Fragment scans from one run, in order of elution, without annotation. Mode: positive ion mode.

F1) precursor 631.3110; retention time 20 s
peak_mz    height
111.037    77
155.061    473
173.071    527
199.084    51
208.090    86
217.094    1000
261.118    133
309.116    41
316.133    119
323.152    41
327.124    89
345.135    202
371.147    52
389.158    381
424.179    97
433.182    774
477.207    262
527.728    92
532.222    42
539.241    46
549.737    107
558.742    102
561.223    131
587.238    56
604.752    47
605.245    241
613.760    168
622.765    214

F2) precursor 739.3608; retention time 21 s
peak_mz    height
111.044    11
155.071    71
173.080    68
217.107    132
261.134    21
316.151    14
327.145    16
345.154    32
371.169    10
389.180    70
424.203    18
433.207    153
450.235    10
477.234    40
527.756    11
532.252    11
561.255    35
605.282    39
613.793    10
635.806    20
649.306    102
657.820    16
666.828    13
684.620    22
693.332    47
721.847    33
730.848    34
739.361    1000

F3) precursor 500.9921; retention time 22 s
peak_mz    height
104.992    156
128.954    47
135.001    48
172.991    33
173.072    57
186.995    597
254.983    481
255.008    33
255.055    83
262.973    33
268.998    1000
269.997    27
271.019    51
292.960    71
299.011    50
336.983    132
336.999    30
337.072    34
337.105    30
350.998    88
404.913    33
418.989    443
419.036    34
419.062    42
433.000    265
440.977    39
455.198    117
500.994    605

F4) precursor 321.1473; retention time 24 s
peak_mz    height
59.064     16
98.986     13
104.990    9
119.050    10
122.988    11
133.063    15
145.065    42
147.044    116
147.082    12
157.084    35
175.074    32
189.087    14
196.114    14
203.071    118
208.127    15
238.999    330
239.067    12
239.086    58
239.121    45
260.976    29
261.031    37
261.087    24
261.116    12
262.983    49
275.118    25
286.163    34
303.137    71
321.147    1000

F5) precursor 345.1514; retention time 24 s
peak_mz    height
104.992    137
180.978    19
262.982    390
299.180    13
328.083    21
328.205    38
345.152    1000

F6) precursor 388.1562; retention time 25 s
peak_mz    height
89.060     32
101.062    9
115.059    11
133.085    55
159.080    7
164.920    13
177.111    30
221.147    10
226.111    16
239.147    8
257.106    6
275.090    11
275.125    21
275.164    9
293.121    9
325.133    6
327.982    6
345.152    6
345.170    6
347.078    25
353.128    10
353.178    32
371.182    7
371.228    249
388.156    1000

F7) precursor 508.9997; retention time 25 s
peak_mz    height
104.994    16
108.083    7
112.102    6
151.124    23
174.973    8
187.100    47
189.095    37
262.980    102
285.076    15
287.067    7
344.984    141
345.105    14
395.035    8
395.056    6
397.041    68
399.042    51
426.986    25
427.111    5
507.374    6
509.006    1000

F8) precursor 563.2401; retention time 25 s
peak_mz    height
104.994    7
128.958    8
130.159    8
249.095    7
338.966    8
344.983    12
345.115    21
438.907    33
440.902    33
481.073    25
502.965    10
522.212    5
546.258    16
554.770    11
561.410    16
563.244    1000

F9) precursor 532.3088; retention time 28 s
peak_mz    height
55.058     21
100.113    260
146.157    54
155.067    7
155.079    7
173.081    37
195.038    58
361.187    74
386.090    22
433.202    46
461.223    60
479.276    24
497.252    12
515.232    101
515.364    218
532.312    1000

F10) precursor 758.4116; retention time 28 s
peak_mz    height
121.065    7
155.073    23
173.078    8
217.104    25
261.131    14
267.118    15
349.185    11
369.180    15
372.214    23
387.181    193
389.175    48
393.173    12
404.210    135
410.157    24
433.200    74
459.213    17
477.228    30
521.256    59
565.286    14
609.325    34
653.328    30
723.334    5
741.359    50
741.392    79
741.420    32
749.862    5
758.417    1000

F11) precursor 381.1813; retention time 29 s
peak_mz    height
59.064     1000
149.025    72
154.934    123
172.943    537
172.978    78
174.971    104
195.032    248
196.122    110
200.970    363
214.956    116
214.989    361
239.005    244
240.982    122
252.047    94
259.001    254
260.958    282
260.979    266
260.993    96
278.994    165
298.959    239
304.143    206
316.967    105
321.001    707
321.136    106
345.191    73
364.157    113
364.302    188
381.180    976

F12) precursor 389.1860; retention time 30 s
peak_mz    height
105.071    207
106.073    126
107.076    40
116.968    241
134.978    42
152.992    30
195.035    1000
371.054    190
371.124    26
372.222    32
389.185    410

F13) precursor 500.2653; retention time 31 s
peak_mz    height
59.051     140
105.070    284
113.074    27
114.092    32
117.091    137
121.065    145
129.054    24
147.064    41
175.132    152
233.175    111
267.123    135
281.102    27
291.215    74
349.263    38
369.171    30
387.180    1000
440.100    21
465.169    44
483.351    989
500.261    365

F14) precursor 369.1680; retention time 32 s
peak_mz    height
59.064     182
69.052     39
91.054     68
105.071    1000
119.049    233
121.067    130
142.082    113
147.051    29
167.085    61
185.091    193
201.092    135
220.999    106
249.110    150
308.977    167
326.946    86
327.078    86
333.187    257
333.211    43
334.147    824
352.168    534
352.240    134

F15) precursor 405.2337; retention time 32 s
peak_mz    height
69.036     45
93.072     40
105.071    416
106.075    229
111.046    20
121.066    315
122.069    172
129.055    68
130.059    25
147.066    75
148.069    28
267.123    105
268.126    184
282.106    37
370.172    47
387.181    46
388.184    1000

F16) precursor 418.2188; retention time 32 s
peak_mz    height
69.037     42
83.050     15
93.075     24
105.071    365
121.066    210
129.055    108
147.064    73
201.103    59
256.960    18
267.112    27
267.126    76
309.148    39
360.158    53
383.155    22
383.189    44
383.260    33
387.182    749
418.222    1000

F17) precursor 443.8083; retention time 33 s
peak_mz    height
59.065     204
117.094    194
328.306    108
426.309    1000
426.329    205

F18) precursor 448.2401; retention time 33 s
peak_mz    height
59.063     174
60.066     44
62.062     21
98.985     11
105.070    49
119.090    10
121.067    25
129.058    9
133.066    37
195.042    21
210.949    16
254.102    13
267.125    13
279.129    31
297.132    85
309.131    9
311.135    7
387.174    54
387.191    70
389.176    17
413.171    13
413.186    55
430.879    44
430.892    37
431.153    8
431.184    63
431.215    159
448.240    1000

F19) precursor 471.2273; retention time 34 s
peak_mz    height
59.064     364
105.068    10
116.971    10
135.081    16
195.022    20
195.034    93
260.900    30
304.933    24
322.972    17
346.880    17
350.957    29
351.215    17
364.910    27
370.053    27
390.972    18
390.989    18
411.165    228
436.259    19
453.157    20
454.190    30
454.209    20
454.232    30
454.313    30
471.227    1000

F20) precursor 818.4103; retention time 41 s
peak_mz    height
119.085    99
135.081    32
281.138    64
387.182    254
404.207    172
415.210    1000
432.237    540
818.410    286

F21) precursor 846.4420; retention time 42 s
peak_mz    height
119.086    101
135.081    22
281.138    58
415.211    1000
432.238    547
846.440    281

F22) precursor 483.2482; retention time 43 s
peak_mz    height
69.047     369
119.086    147
129.052    9
135.080    38
147.068    9
214.986    14
257.003    10
281.138    12
295.123    8
300.916    12
318.983    10
362.894    10
362.938    16
363.027    8
378.966    34
415.212    374
423.094    9
423.167    11
483.248    1000

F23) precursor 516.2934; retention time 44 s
peak_mz    height
59.064     62
83.084     40
88.079     41
100.113    145
101.117    96
102.091    228
119.085    169
135.078    50
145.062    22
159.080    39
195.037    98
207.040    27
295.150    21
395.970    37
395.996    62
411.896    63
411.904    38
411.977    25
415.208    314
416.215    89
417.219    122
456.875    40
463.231    27
481.115    54
481.224    95
481.264    27
481.306    41
516.287    1000

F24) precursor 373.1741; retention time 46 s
peak_mz    height
59.063     1000
98.978     45
161.092    25
167.117    48
169.097    20
195.034    38
214.952    23
232.979    30
251.000    32
256.959    25
271.941    431
287.005    26
289.943    61
289.959    33
312.984    55
338.102    21
338.128    36
338.288    29
355.073    58
356.113    155
356.201    29
373.175    604

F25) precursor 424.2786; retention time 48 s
peak_mz    height
105.070    42
116.968    108
133.085    28
195.036    475
230.248    1000
239.150    83
407.146    146
407.334    42
424.276    134

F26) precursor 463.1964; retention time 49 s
peak_mz    height
59.062     365
116.965    21
195.037    43
280.929    41
282.984    46
296.965    30
298.958    34
298.987    38
300.941    26
316.956    39
322.994    22
340.931    27
340.985    27
342.018    82
342.972    91
358.878    19
358.957    70
359.032    28
380.944    19
382.980    19
402.962    25
402.987    44
403.031    35
430.087    97
445.179    16
445.263    36
446.118    171
463.199    1000

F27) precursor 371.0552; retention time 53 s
peak_mz    height
59.062     490
116.968    470
134.980    70
148.886    110
184.857    99
195.033    915
203.077    77
232.983    415
251.012    115
253.018    29
274.888    90
293.006    393
310.986    266
311.013    277
326.928    33
329.012    465
354.190    170
371.050    1000

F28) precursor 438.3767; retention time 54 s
peak_mz    height
59.061     40
89.061     133
133.085    160
149.022    52
177.108    29
177.121    26
195.039    76
195.125    85
222.204    23
239.150    1000
256.960    116
257.965    80
257.976    42
276.928    26
316.980    28
335.002    28
396.965    90
403.254    107
420.311    24
421.168    112
421.255    48
421.315    27
421.355    403
421.393    51
438.380    964

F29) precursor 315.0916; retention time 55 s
peak_mz    height
69.071     38
111.082    97
149.064    366
191.000    64
194.918    193
194.958    193
196.913    97
207.031    930
223.065    1000
256.963    889

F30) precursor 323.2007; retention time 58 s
peak_mz    height
59.063     115
91.057     24
98.976     137
98.986     38
104.995    150
117.019    28
119.084    42
133.064    100
142.916    30
147.077    62
158.958    48
158.996    80
159.006    16
159.030    64
159.042    80
161.096    508
162.107    162
163.114    282
180.987    17
203.018    36
219.052    132
219.083    170
240.990    99
256.961    163
260.991    62
262.982    444
304.902    67
323.202    1000

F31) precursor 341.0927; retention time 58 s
peak_mz    height
98.977     76
120.087    25
132.926    18
152.061    19
158.993    39
161.097    116
162.099    136
163.110    54
164.115    98
165.081    59
176.916    30
182.066    21
201.043    33
215.030    34
218.950    57
219.051    34
229.038    156
239.025    12
247.051    54
259.062    86
265.069    25
296.948    39
304.902    13
305.260    40
306.187    53
324.205    485
341.092    1000

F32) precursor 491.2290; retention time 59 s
peak_mz    height
59.063     339
195.038    40
196.983    10
220.940    21
264.915    12
283.097    36
296.256    18
317.123    19
327.045    13
364.938    14
365.148    27
366.968    14
368.974    27
370.947    27
371.010    27
386.952    14
386.996    28
388.940    59
428.874    81
430.906    22
430.961    7
431.017    7
431.101    15
431.199    7
491.231    1000

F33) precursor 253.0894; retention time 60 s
peak_mz    height
59.063     408
88.935     24
114.950    33
116.968    673
134.979    67
152.989    39
195.036    1000
253.092    107

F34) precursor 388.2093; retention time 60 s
peak_mz    height
59.061     46
101.059    272
111.038    42
111.047    42
129.055    250
133.085    115
147.062    145
163.071    25
163.084    51
241.178    233
259.180    96
259.196    32
265.903    98
267.997    131
371.224    1000
371.270    38
371.314    893
388.210    570

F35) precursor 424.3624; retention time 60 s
peak_mz    height
59.070     32
89.059     142
133.088    78
144.894    66
149.020    100
177.109    36
230.245    115
230.261    42
239.148    1000
261.134    44
306.244    48
365.125    52
365.139    314
407.211    55
407.251    194
407.285    55
407.328    526
424.358    850

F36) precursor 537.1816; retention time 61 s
peak_mz    height
116.968    122
134.974    28
152.986    29
195.035    1000
282.054    40
316.903    28
334.910    22
400.173    32
416.922    32
416.939    24
476.928    43
476.969    26
537.178    238

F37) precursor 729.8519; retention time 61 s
peak_mz    height
172.977    162
282.948    101
284.943    54
392.918    102
394.910    100
602.856    38
712.826    1000
729.851    144

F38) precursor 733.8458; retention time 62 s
peak_mz    height
172.977    111
174.975    50
282.944    37
284.941    70
286.936    40
394.915    55
396.910    84
604.864    24
716.818    1000
733.844    156

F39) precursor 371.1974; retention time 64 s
peak_mz    height
59.063     1000
116.969    49
129.051    27
195.037    95
206.911    25
232.980    36
250.995    68
268.259    60
268.948    39
292.998    81
310.977    68
311.020    30
311.048    30
329.009    47
354.205    24
371.194    250

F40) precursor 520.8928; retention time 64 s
peak_mz    height
59.062     43
128.954    95
167.000    72
195.034    194
202.979    119
208.953    341
208.967    80
318.927    446
356.891    262
373.002    214
520.892    1000

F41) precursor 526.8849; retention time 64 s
peak_mz    height
57.035     11
95.008     56
98.983     107
133.089    66
210.947    63
320.931    206
322.918    310
327.201    299
360.857    27
416.929    29
509.398    65
526.888    1000

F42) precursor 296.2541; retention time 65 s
peak_mz    height
57.072     22
116.967    25
121.028    51
149.023    1000
166.006    30
184.017    38
195.035    25
196.043    28
205.085    115
238.085    48
240.082    32
279.159    202
296.257    293

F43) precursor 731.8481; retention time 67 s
peak_mz    height
172.977    123
174.975    45
282.942    61
284.942    73
392.918    20
394.914    126
396.912    77
714.823    1000
731.849    162

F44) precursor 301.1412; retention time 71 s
peak_mz    height
57.070     8
98.977     10
132.934    33
138.964    6
180.977    300
190.134    14
198.992    44
240.240    24
240.993    44
241.011    42
241.034    42
243.108    8
258.996    6
283.279    13
284.224    160
301.142    1000

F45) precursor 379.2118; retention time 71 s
peak_mz    height
112.927    44
149.020    25
149.027    50
154.932    96
172.941    81
196.945    72
214.954    1000
217.018    91
232.959    31
232.969    206
234.904    94
256.963    229
256.999    123
258.946    203
258.971    49
274.975    93
275.009    42
276.952    119
282.983    69
298.948    71
318.996    274

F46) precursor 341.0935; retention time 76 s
peak_mz    height
59.064     31
91.056     40
98.974     48
136.929    23
152.062    111
158.904    25
158.997    49
161.000    41
165.078    79
178.980    21
210.867    20
214.954    36
219.015    23
220.948    46
221.004    21
221.024    48
228.880    21
229.046    131
236.967    50
251.044    51
259.066    22
260.967    75
265.062    63
280.931    54
280.985    54
296.973    32
298.988    24
341.096    1000

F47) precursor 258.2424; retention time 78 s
peak_mz    height
57.071     31
72.047     69
98.976     135
157.016    96
163.143    18
175.025    18
195.137    19
207.026    20
212.237    44
217.016    397
223.069    76
223.165    41
230.247    744
239.952    29
240.230    322
240.283    57
241.002    22
258.242    1000

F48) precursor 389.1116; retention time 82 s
peak_mz    height
116.968    286
134.979    41
149.044    97
152.989    29
167.055    25
195.036    1000
207.032    252
209.012    34
223.063    323
225.042    101
265.023    67
267.001    28
281.051    251
297.084    164
299.064    51
329.007    37
355.073    38
371.055    230
371.103    22
389.111    65

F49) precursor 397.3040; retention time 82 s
peak_mz    height
59.063     231
98.976     57
149.023    253
150.028    154
216.948    580
234.907    95
234.958    85
234.977    57
249.076    65
250.081    85
250.994    49
256.966    1000
274.975    310
276.936    168
276.952    62
277.003    72
277.023    106
294.956    57
295.035    64
314.976    77
316.980    66
317.023    110
337.086    193
337.113    57
338.971    133
354.964    47
380.207    169
397.307    358

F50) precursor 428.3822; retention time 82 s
peak_mz    height
59.062     978
60.061     121
121.062    51
121.071    38
165.089    149
194.935    73
209.119    75
229.918    53
236.892    80
271.152    419
271.173    57
285.173    88
299.155    210
307.980    183
313.272    92
327.077    131
368.225    33
411.160    106
411.255    117
411.271    117
428.380    1000

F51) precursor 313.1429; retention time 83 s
peak_mz    height
91.056     917
93.075     42
98.974     43
121.026    47
149.023    1000
151.910    71
183.095    175
205.086    481
253.197    46
278.168    96
296.187    50
313.140    517

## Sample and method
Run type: standard
Material: lipid standards
Method: positive ion mode
Project: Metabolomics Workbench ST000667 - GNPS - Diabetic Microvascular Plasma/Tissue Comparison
